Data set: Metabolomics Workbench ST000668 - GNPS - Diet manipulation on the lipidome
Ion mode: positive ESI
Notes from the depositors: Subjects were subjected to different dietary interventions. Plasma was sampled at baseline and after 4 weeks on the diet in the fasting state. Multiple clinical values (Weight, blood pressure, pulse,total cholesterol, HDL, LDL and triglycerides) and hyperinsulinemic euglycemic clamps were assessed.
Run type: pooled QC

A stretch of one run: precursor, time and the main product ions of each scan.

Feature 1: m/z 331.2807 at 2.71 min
55.0560 5; 57.0729 58; 67.0563 3; 69.0721 13; 71.0882 10; 95.0847 4; 123.1177 8; 137.1301 20; 149.0210 19; 150.0295 25; 220.1257 12; 235.1445 4; 271.2923 15; 313.2709 100; 331.2780 13

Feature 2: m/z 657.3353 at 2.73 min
195.1217 7; 391.3404 9; 408.3677 5; 525.1785 2; 526.1813 2; 527.1842 3; 528.1871 5; 581.2404 6; 582.2437 5; 583.2473 10; 584.2502 28; 637.3045 17; 638.3062 15; 639.3096 6; 640.3130 100; 654.3311 2; 655.3322 2; 657.3389 21

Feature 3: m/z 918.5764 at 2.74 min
282.2787 4; 525.1769 4; 527.1857 2; 528.1853 3; 581.2397 26; 582.2438 3; 583.2469 6; 584.2496 17; 637.3026 100; 638.3079 8; 639.3105 4; 640.3116 53; 654.3250 1; 655.3389 1; 657.3388 10; 659.2836 14; 660.2869 12; 697.3618 1; 700.3677 1; 918.5741 69

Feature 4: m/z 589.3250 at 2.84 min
59.0628 40; 119.0851 9; 133.0637 4; 135.0801 1; 235.1461 2; 243.0990 1; 263.1275 10; 307.1153 3; 313.2747 1; 397.2016 11; 411.1779 5; 419.1763 1; 531.2736 100; 553.2538 47; 576.3320 38; 589.3253 46

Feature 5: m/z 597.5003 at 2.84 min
235.1529 2; 243.0974 1; 245.2235 1; 263.1268 7; 263.2361 1; 281.2497 2; 299.2563 2; 307.1136 4; 317.2679 2; 397.1997 9; 411.1796 5; 529.6193 1; 531.2726 100; 537.2818 3; 553.2548 43; 562.4837 3; 576.3317 34; 589.3254 71; 589.4369 5

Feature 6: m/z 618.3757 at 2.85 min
88.1127 57; 119.0842 2; 263.1282 7; 299.2580 2; 307.1156 2; 337.2899 3; 397.2013 11; 404.3624 2; 411.1802 7; 531.2728 100; 544.4793 2; 553.2561 51; 562.4873 4; 576.3324 38; 576.3925 2; 579.4944 3; 587.4427 2; 589.3271 79; 589.4427 3; 597.2678 4; 597.4464 47; 618.3780 75

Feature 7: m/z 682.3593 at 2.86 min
525.1808 1; 531.2722 7; 553.2531 4; 576.3313 3; 581.2416 6; 589.3268 4; 597.4457 3; 618.3744 11; 618.4766 5; 637.3046 12; 659.2858 100; 659.3812 1; 682.3616 90

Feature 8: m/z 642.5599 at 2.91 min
245.2258 3; 263.2365 6; 281.2464 9; 288.2865 1; 299.2588 15; 317.2682 11; 326.3038 1; 516.4476 2; 520.3726 4; 534.4579 6; 538.3853 51; 552.4709 3; 569.2285 100; 569.3764 1; 569.4137 5; 569.4768 1; 569.4990 2; 579.4974 2; 597.5035 1; 625.2777 1; 640.5049 1; 642.5640 54

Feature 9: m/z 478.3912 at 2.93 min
88.1127 10; 121.0281 3; 149.0220 100; 167.0330 10; 167.0418 2; 191.0696 3; 209.0802 1; 353.2655 28; 391.2778 4; 391.3013 4

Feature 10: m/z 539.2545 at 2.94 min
119.0847 7; 131.0845 1; 133.0638 7; 149.0238 2; 159.0793 9; 175.0125 2; 184.0730 7; 185.0758 2; 231.0779 2; 235.1479 2; 243.0990 2; 263.1262 8; 307.1164 4; 353.2643 4; 397.2001 9; 411.1797 6; 483.1967 2; 510.3517 4; 510.3896 29; 521.3805 2; 531.2717 100; 539.2552 17

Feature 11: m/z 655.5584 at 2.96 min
59.0619 20; 245.2263 17; 263.2364 38; 281.2472 70; 299.0598 5; 299.2577 100; 317.2677 87; 355.0695 5; 371.1017 11; 417.3701 26; 526.1823 5; 531.2729 10; 554.1777 7; 554.2578 40; 561.4857 16; 579.4962 42; 582.2429 26; 597.5059 34; 610.4339 46; 614.5336 22; 638.3058 74; 655.5575 33

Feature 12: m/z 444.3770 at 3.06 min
59.0621 100; 149.0240 35; 167.0312 13; 303.0184 4; 345.0700 9; 355.0687 14; 436.3427 43

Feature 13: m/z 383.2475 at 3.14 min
151.1511 2; 159.1176 1; 235.2437 2; 253.2515 21; 271.2619 6; 283.2670 1; 313.3127 3; 323.2257 5; 326.2464 1; 327.2888 100; 328.0792 2; 331.3184 1; 341.2355 39; 345.2200 1; 345.2988 55; 359.2461 25; 362.3249 9

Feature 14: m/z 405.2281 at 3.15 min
149.0227 100; 167.0332 19; 191.0696 6; 209.0803 7; 253.2538 2; 279.1576 7; 327.2893 31; 341.2347 20; 345.2315 2; 345.2995 19; 350.3094 2; 359.2465 14; 362.3257 8; 383.1692 2; 383.2501 5; 383.2586 2; 383.2795 11; 383.3288 19; 391.2820 16; 391.3110 2; 401.2952 9; 405.2292 5

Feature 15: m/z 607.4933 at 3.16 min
149.0218 49; 167.0315 13; 191.0676 11; 209.0786 14; 279.1560 16; 323.2214 12; 327.2912 59; 341.2357 100; 345.3029 39; 359.2462 56; 383.2820 50; 383.3235 18; 383.3363 14; 391.2794 29; 401.2938 33; 405.2313 16; 405.3239 21; 405.3752 18; 423.2539 10; 441.3244 10; 443.3389 20; 607.4996 65

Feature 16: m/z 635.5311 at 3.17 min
165.0907 48; 327.2914 19; 329.2446 22; 341.2346 43; 355.2152 12; 359.2466 22; 373.2220 19; 383.2452 10; 383.2845 36; 383.3202 14; 391.2854 16; 401.2956 21; 405.2072 9; 405.2339 13; 431.3855 100; 443.3382 29; 465.2938 11; 607.3188 9; 607.4084 25; 607.4916 36; 624.4443 58; 624.5322 11

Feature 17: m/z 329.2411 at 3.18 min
123.1270 5; 153.0808 3; 233.0389 2; 271.2646 7; 323.1826 5; 327.0768 15; 327.2837 100; 327.3136 10; 329.2425 64

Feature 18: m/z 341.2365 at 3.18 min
56.9672 3; 152.0654 7; 219.0861 2; 228.0938 7; 323.2105 14; 327.0622 2; 327.2882 72; 329.2408 100; 329.2942 6; 329.3160 4; 341.2353 81

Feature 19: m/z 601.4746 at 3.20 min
203.1408 2; 219.1731 100; 220.1756 18; 221.1798 6; 319.2240 2; 327.2866 2; 329.2443 2; 351.3084 12; 468.2485 2; 499.2224 3; 524.3005 1; 546.4929 3; 559.4763 2; 562.4913 5; 564.5075 3; 577.4752 4; 580.3704 6; 597.3962 86; 599.1918 2; 599.4044 15; 599.4614 85; 601.4727 36

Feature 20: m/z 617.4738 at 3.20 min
219.1727 74; 220.1773 14; 221.1779 7; 299.2578 2; 319.2265 2; 337.2365 6; 339.2478 3; 351.3064 10; 528.4683 2; 541.2645 2; 546.4872 3; 580.3644 5; 581.4464 3; 582.3712 2; 597.3970 81; 597.4428 12; 599.4047 16; 599.4609 100; 600.3688 2; 600.4794 2; 601.4731 68; 617.4723 79

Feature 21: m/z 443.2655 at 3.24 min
301.1396 6; 309.2079 1; 323.2259 5; 327.2212 15; 341.2363 53; 345.2298 11; 353.3122 2; 359.2455 29; 369.2686 3; 373.2633 1; 377.2560 1; 383.2484 10; 383.2829 12; 387.2795 2; 401.2560 5; 401.2905 8; 413.2649 100; 413.3218 3; 441.2885 2; 443.2672 30

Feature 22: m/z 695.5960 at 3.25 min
327.2208 3; 341.2364 11; 345.2299 3; 350.1904 1; 350.3038 3; 351.3077 100; 359.2466 7; 369.2674 2; 383.2472 2; 383.2827 7; 387.2791 1; 401.2592 1; 401.2935 4; 411.3649 1; 413.2661 11; 443.2679 9; 443.3374 11; 580.5367 1; 635.4584 2; 695.6000 25

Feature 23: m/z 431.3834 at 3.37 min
149.0228 100; 163.1541 2; 167.0323 17; 191.0682 9; 209.0797 12; 228.1938 2; 236.1599 7; 250.1801 14; 266.1678 3; 279.1575 9; 311.2939 13; 317.2900 2; 334.3057 3; 341.2359 4; 359.2480 3; 383.2519 3; 383.2758 3; 383.3323 12; 391.2836 33; 400.3759 14; 408.3083 9; 431.3828 5

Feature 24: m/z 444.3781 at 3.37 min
59.0620 45; 149.0221 100; 167.0326 23; 191.0689 13; 209.0788 13; 209.1059 6; 236.1634 8; 244.1891 5; 250.1797 20; 266.1739 9; 279.1585 11; 311.2932 24; 334.3143 12; 342.2379 8; 359.2500 6; 383.3313 14; 391.2812 48; 391.3299 10; 400.3528 6; 400.3748 32; 431.3787 14; 444.3748 14

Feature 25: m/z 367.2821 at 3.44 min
229.1479 3; 284.2341 11; 284.2936 100; 341.0933 5; 341.2596 5; 341.2690 3; 350.3183 3; 367.2796 55

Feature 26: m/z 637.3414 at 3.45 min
59.0597 2; 165.0304 2; 165.0691 2; 229.1418 7; 241.0622 2; 284.1542 1; 284.2388 10; 284.2942 100; 284.3209 5; 341.0912 4; 341.2549 1; 341.2737 9; 353.1853 5; 359.2690 2; 367.2805 88; 393.0835 2; 393.0952 2; 401.3036 3; 542.0563 5; 581.2723 4

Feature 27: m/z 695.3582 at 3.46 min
59.0621 9; 284.2927 6; 297.1184 1; 353.1857 4; 367.2805 8; 525.2119 2; 581.2745 7; 637.3376 48; 665.3401 1; 682.3626 100; 695.3583 66

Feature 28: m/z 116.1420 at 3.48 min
58.0670 10; 60.0873 8; 74.0947 4; 74.0993 26; 116.1422 100

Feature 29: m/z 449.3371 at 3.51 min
59.0620 100; 149.0224 54; 167.0335 13; 191.0703 3; 209.0787 3; 279.0900 1; 279.1071 1; 279.1612 13; 301.1418 4; 306.2751 2; 341.2699 1; 363.2468 7; 386.3269 4; 391.2842 65; 411.9425 1; 413.2659 95; 425.3210 18; 436.2542 2; 436.3402 69; 449.3368 20

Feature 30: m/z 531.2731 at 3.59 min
119.0845 100; 133.0647 31; 149.0231 5; 209.0779 4; 251.0460 5; 307.1084 14; 363.1718 20; 383.3344 6; 393.2054 4; 393.2850 17; 397.1999 12; 411.1707 4; 419.2275 10; 429.2344 17; 429.3177 4; 475.2934 19; 478.3852 84; 492.2758 4; 492.3300 10; 492.3775 7; 492.4062 28; 531.2748 78

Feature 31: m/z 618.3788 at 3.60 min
88.1114 18; 133.0641 15; 149.0247 4; 243.0999 6; 263.1236 5; 307.1152 11; 363.1705 13; 367.1702 4; 393.2938 7; 397.2004 13; 411.1755 5; 419.2305 9; 429.2356 10; 475.2922 12; 478.3844 69; 492.3716 4; 492.4019 20; 531.2720 100; 531.3464 4; 531.3674 7; 531.4441 7; 618.3768 44

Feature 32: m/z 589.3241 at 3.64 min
59.0620 57; 119.0885 4; 133.0696 1; 163.0789 3; 175.1501 4; 267.2638 9; 268.2693 4; 275.2754 8; 293.1811 6; 293.2824 16; 310.1265 5; 310.2177 4; 310.3094 100; 341.3060 63; 342.0937 16; 342.2787 3; 345.3466 1; 359.1684 3; 359.2347 11; 359.3152 22; 359.3377 4; 589.3209 72

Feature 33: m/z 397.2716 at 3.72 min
88.1136 1; 131.0909 2; 133.0626 1; 149.1323 1; 173.0405 3; 175.1120 2; 191.0525 2; 229.1589 2; 247.2445 4; 303.1743 2; 341.2299 2; 341.2964 3; 355.2512 2; 359.2446 4; 359.3149 4; 365.3178 2; 365.3408 2; 383.1953 2; 383.3025 69; 383.3265 100; 383.3981 1; 397.2694 16

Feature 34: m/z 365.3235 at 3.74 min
297.3581 2; 298.3102 100; 298.8694 3; 341.1071 3; 341.3052 12; 365.3221 17

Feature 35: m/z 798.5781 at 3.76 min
149.0223 5; 167.0323 2; 184.0726 16; 279.1592 2; 381.2970 2; 391.2838 22; 413.2657 2; 690.4673 3; 772.5452 8; 780.5500 11; 790.5583 100

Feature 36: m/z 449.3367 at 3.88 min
59.0622 73; 279.0916 1; 292.9935 1; 301.2901 5; 319.2990 21; 336.3259 32; 341.0941 6; 357.1806 1; 358.3070 100; 358.3660 3; 449.3362 12

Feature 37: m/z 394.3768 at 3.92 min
57.0726 1; 59.0625 45; 133.0870 2; 149.0225 5; 150.0253 8; 151.0280 6; 152.0296 4; 168.0350 2; 169.0378 3; 170.0434 3; 190.9584 2; 195.1233 5; 293.1722 3; 293.2042 1; 309.3162 4; 310.1836 2; 310.3096 86; 319.3113 2; 336.3280 3; 381.2964 100; 381.3845 19; 394.3796 2

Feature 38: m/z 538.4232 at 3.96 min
104.1083 2; 104.1205 3; 149.0215 2; 167.0284 4; 167.0443 2; 184.0721 8; 223.0620 11; 225.0390 5; 251.0475 4; 259.1863 3; 299.0646 11; 307.1125 4; 311.1001 4; 363.1734 22; 363.1852 3; 371.3198 6; 419.2307 12; 475.2957 9; 492.3077 7; 492.3679 2; 492.4013 54; 538.4213 100

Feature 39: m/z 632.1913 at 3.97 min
223.0643 15; 224.0634 8; 225.0574 13; 242.2848 8; 287.0029 8; 299.0616 22; 357.0679 28; 358.0647 8; 359.0690 23; 371.1011 8; 372.0986 19; 373.1017 44; 374.0983 25; 375.0997 33; 433.0871 12; 447.1219 8; 492.4010 38; 538.4214 100; 541.4482 14; 559.3604 36; 559.4676 58; 632.1906 51

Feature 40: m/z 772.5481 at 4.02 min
184.0717 40; 413.2657 1; 581.4507 55; 754.5331 99; 772.5450 100

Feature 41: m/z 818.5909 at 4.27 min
184.0720 25; 635.4639 3; 759.4573 4; 766.4191 58; 768.5518 4; 786.5150 83; 786.5938 14; 800.5769 18; 815.9869 1; 818.5888 100

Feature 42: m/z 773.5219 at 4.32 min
184.0723 6; 185.0774 1; 219.1733 2; 314.1093 1; 383.3268 1; 413.2648 1; 532.2747 2; 750.4426 90; 750.5466 3; 755.5374 13; 773.5214 100

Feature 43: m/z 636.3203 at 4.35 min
156.1363 3; 174.1473 14; 184.0714 1; 297.2777 15; 311.2863 1; 412.3764 1; 413.3520 2; 417.2164 2; 430.2418 3; 430.3866 100; 563.2282 2; 589.2807 9; 619.2910 84; 636.3199 10

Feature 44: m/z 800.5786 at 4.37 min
149.0214 1; 184.0721 24; 391.2809 3; 392.2842 3; 393.2893 2; 430.3882 1; 613.4781 4; 619.2948 5; 737.4704 6; 778.5335 30; 782.5624 59; 796.5438 100; 800.5729 35

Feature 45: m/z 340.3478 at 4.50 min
135.1165 1; 149.1315 1; 156.1368 1; 163.1487 1; 191.1760 1; 198.1845 1; 212.2015 1; 240.2321 1; 282.2824 2; 296.3282 1; 303.3039 10; 305.3086 1; 321.3136 15; 323.3228 2; 338.3411 100; 340.3469 11

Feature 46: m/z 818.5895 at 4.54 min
184.0723 26; 360.3218 7; 413.2644 28; 675.6719 1; 678.4699 1; 697.6533 2; 718.5034 2; 750.5980 5; 756.5516 27; 759.4597 1; 800.5767 9; 818.5883 100

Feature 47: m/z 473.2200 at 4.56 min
57.0724 1; 147.0195 6; 147.1149 5; 165.0301 6; 210.9923 1; 215.1376 2; 223.0522 2; 229.0014 3; 271.2067 1; 279.1148 2; 287.0205 1; 303.3032 4; 305.0282 1; 321.3132 5; 335.1753 2; 338.3405 29; 360.3231 100; 361.0968 5; 362.3286 8; 413.2710 3; 417.1573 63; 473.2213 17

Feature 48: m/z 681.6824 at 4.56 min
147.0207 2; 147.1157 2; 165.0295 3; 229.0009 1; 303.3085 1; 338.3421 9; 343.3502 2; 344.3496 100; 360.3227 36; 361.0978 4; 362.3297 2; 362.3504 1; 413.2633 2; 417.1580 33; 473.2203 11; 473.3349 1; 509.1797 1; 621.3126 3; 681.6816 26

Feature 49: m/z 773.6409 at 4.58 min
184.0724 100; 185.0752 8; 391.2819 5; 435.3996 4; 436.3080 34; 681.6838 3; 756.5446 6; 771.0757 2; 773.6347 20

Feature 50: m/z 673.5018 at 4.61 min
124.9996 1; 184.0729 100; 223.0512 1; 279.1139 1; 335.1769 2; 453.1218 3; 509.1836 11; 565.2467 7; 621.3095 40; 638.3359 5; 655.5153 2; 671.3783 1

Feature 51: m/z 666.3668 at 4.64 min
271.2050 1; 279.1138 1; 335.1757 1; 433.1530 1; 453.1215 1; 509.1850 7; 565.2454 6; 621.3099 77; 643.2913 30; 666.3675 100

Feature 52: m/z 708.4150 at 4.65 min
88.1134 16; 433.1542 1; 453.1213 1; 509.1846 3; 565.2447 2; 621.3096 26; 643.2901 1; 666.3669 21; 706.1484 1; 708.4144 100

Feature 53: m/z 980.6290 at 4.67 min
509.1837 2; 565.2454 3; 621.3094 18; 643.2914 100; 958.6442 8; 980.6268 38

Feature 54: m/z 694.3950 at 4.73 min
74.0975 7; 184.0726 1; 407.2588 1; 453.1222 1; 509.1812 1; 565.2428 1; 579.5308 26; 621.3049 11; 692.1414 1; 694.3974 100

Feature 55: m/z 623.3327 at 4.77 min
215.1417 5; 223.0506 21; 224.0540 11; 271.2036 9; 272.2082 8; 273.2107 5; 279.1136 15; 280.1161 12; 281.1187 7; 335.1758 10; 336.1788 12; 337.1817 10; 453.1198 18; 454.1249 17; 455.1274 20; 509.1836 56; 510.1858 50; 511.1895 100; 565.2463 71; 566.2486 18; 567.2519 81; 569.2404 4

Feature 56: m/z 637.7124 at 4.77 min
215.1415 1; 223.0506 3; 271.2040 2; 279.1133 4; 335.1755 5; 453.1207 6; 509.1831 25; 511.1892 2; 565.2451 18; 567.2503 1; 621.3068 100; 623.3141 8

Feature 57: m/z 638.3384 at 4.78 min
215.1416 6; 223.0498 9; 241.1941 3; 271.2033 14; 279.1119 13; 297.1232 3; 335.1740 20; 397.0577 6; 433.1513 5; 453.1182 19; 509.1797 53; 565.2413 58; 619.3215 6; 621.3036 100; 622.3585 13; 622.7228 4; 622.7639 6; 622.9290 11; 623.1240 11; 623.3134 8; 623.5205 6; 638.3306 11

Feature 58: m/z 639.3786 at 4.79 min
223.0505 8; 224.0539 4; 271.2042 6; 272.2076 7; 279.1130 9; 280.1165 7; 335.1755 10; 336.1793 12; 453.1200 11; 454.1241 14; 509.1818 28; 510.1849 47; 565.2446 13; 566.2466 55; 620.3214 4; 621.3066 12; 622.3082 100; 623.3604 8; 623.7697 4; 623.9368 8; 624.1313 7; 624.3201 5

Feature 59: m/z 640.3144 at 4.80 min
223.0507 2; 224.0538 2; 271.2041 1; 272.2078 2; 279.1132 2; 280.1165 2; 281.1192 1; 335.1756 2; 336.1790 3; 337.1823 2; 453.1208 2; 454.1244 4; 455.1269 4; 509.1823 3; 510.1870 14; 511.1901 20; 566.2489 6; 567.2524 19; 621.3163 1; 622.3111 9; 623.3130 100

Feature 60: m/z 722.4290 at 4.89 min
102.1283 16; 184.0729 3; 433.1535 1; 453.1211 1; 509.1835 3; 565.2463 2; 621.3102 26; 661.2682 3; 661.5252 15; 720.1099 1; 722.4297 100

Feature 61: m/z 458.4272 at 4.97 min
156.1378 8; 174.1478 27; 267.2681 3; 325.3095 100; 385.3455 6; 399.3622 5; 403.3549 5; 417.3710 13; 427.3535 5; 440.4086 6; 441.3912 4; 445.3667 49

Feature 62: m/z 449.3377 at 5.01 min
58.8955 1; 59.0626 100; 59.0914 2; 149.0238 3; 391.2814 10; 413.2665 45; 415.4883 1; 419.3203 2; 436.3407 23; 436.3634 2; 449.3370 10

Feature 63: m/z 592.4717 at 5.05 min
104.1052 3; 125.0025 2; 149.0206 8; 151.0732 5; 184.0715 5; 191.0696 5; 191.1075 4; 195.1183 2; 284.2992 12; 307.1134 5; 354.3746 100; 415.2671 9; 415.2856 3; 419.3003 4; 419.3456 15; 475.2949 10; 478.3944 33; 478.4154 4; 492.3160 3; 492.3921 3; 492.4126 16; 592.4716 39
